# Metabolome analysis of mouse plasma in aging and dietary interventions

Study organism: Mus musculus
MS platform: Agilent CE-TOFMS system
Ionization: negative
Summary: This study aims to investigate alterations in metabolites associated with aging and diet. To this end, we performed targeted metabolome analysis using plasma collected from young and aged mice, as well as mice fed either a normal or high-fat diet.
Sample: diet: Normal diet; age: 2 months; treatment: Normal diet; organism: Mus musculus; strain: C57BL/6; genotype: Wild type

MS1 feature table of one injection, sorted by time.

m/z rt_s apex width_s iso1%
120.274 880 5.7e3 13 -
58.941 880 4.5e3 5 -
60.473 880 4.1e3 3 -
60.908 880 2.6e3 11 -
137.047 880 2.1e3 17 -
60.564 881 3.6e3 7 -
121.355 881 2.0e3 7 -
118.173 881 1.9e3 4 -
61.372 881 1.9e3 6 -
61.112 881 2.6e3 8 -
61.290 881 2.2e3 4 -
155.004 881 2.1e3 201 -
61.673 881 1.6e3 7 -
94.990 882 2.0e3 9 -
188.984 882 1.4e3 10 -
77.023 882 1.3e3 11 -
58.767 883 4.1e3 8 -
60.184 884 6.7e3 25 -
61.336 884 2.0e3 5 -
60.954 885 2.5e3 9 -
121.470 885 1.8e3 7 -
144.991 885 2.2e3 9 -
61.390 885 2.0e3 7 -
141.014 885 1.3e3 10 -
60.446 886 4.2e3 12 -
121.637 886 1.6e3 5 -
60.310 887 5.3e3 3 -
137.047 887 1.9e3 14 -
121.611 887 1.5e3 9 -
61.810 887 1.4e3 7 -
58.713 887 4.1e3 5 -
89.024 887 3.1e3 15 -
118.971 887 1.7e3 9 -
59.918 888 8.0e3 9 -
118.933 888 1.7e3 5 -
62.204 888 1.3e3 6 -
61.245 889 2.0e3 5 -
118.122 889 2.0e3 4 -
120.920 889 2.5e3 5 -
75.980 889 2.4e3 133 -
144.995 889 2.2e3 35 -
60.202 890 6.3e3 3 -
682.030 890 1.4e3 5 -
92.364 891 2.8e3 6 -
92.268 891 3.8e3 6 -
62.024 891 2.5e3 7 -
61.190 891 2.2e3 5 -
61.664 891 1.6e3 7 -
94.015 892 4.2e3 21 -
61.090 892 3.1e3 16 -
121.175 892 2.3e3 4 -
187.006 892 1.9e3 11 -
60.292 893 5.3e3 3 -
94.991 893 2.1e3 28 -
60.112 893 8.4e3 5 -
119.974 893 6.4e3 17 -
60.247 893 5.7e3 5 -
121.560 893 1.6e3 7 -
59.886 894 8.7e3 7 -
58.749 894 4.2e3 6 -
72.993 894 1.5e3 17 -
60.963 895 2.4e3 7 -
118.927 895 1.8e3 6 -
103.040 895 1.9e3 18 -
61.865 895 1.3e3 3 -
60.310 896 5.2e3 7 -
61.764 896 1.5e3 3 -
61.162 897 2.3e3 6 -
118.780 897 1.7e3 6 -
62.094 897 1.4e3 5 -
60.166 897 7.0e3 21 -
118.274 897 1.9e3 5 -
61.090 898 3.0e3 9 -
60.872 898 2.7e3 6 -
60.844 898 2.6e3 5 -
89.027 898 2.6e3 8 -
120.173 899 7.2e3 21 -
194.984 899 3.0e3 19 -
91.035 899 1.8e3 5 -
120.766 900 2.8e3 9 -
89.024 900 2.4e3 6 -
61.906 900 1.4e3 5 -
61.600 901 1.6e3 7 -
94.018 901 3.9e3 6 -
121.176 901 2.4e3 7 -
137.043 901 1.9e3 4 -
60.464 902 4.2e3 7 -
194.989 902 2.8e3 10 -
121.393 902 1.9e3 5 -
58.860 903 4.1e3 5 -
60.536 903 3.7e3 5 -
92.336 903 3.1e3 6 -
92.559 903 1.7e3 7 -
121.534 903 1.7e3 5 -
121.688 903 1.5e3 5 -
124.035 903 2.1e3 13 -
60.148 904 7.2e3 14 -
61.244 904 2.3e3 6 -
106.021 904 2.0e3 19 -
123.989 905 1.6e3 5 -
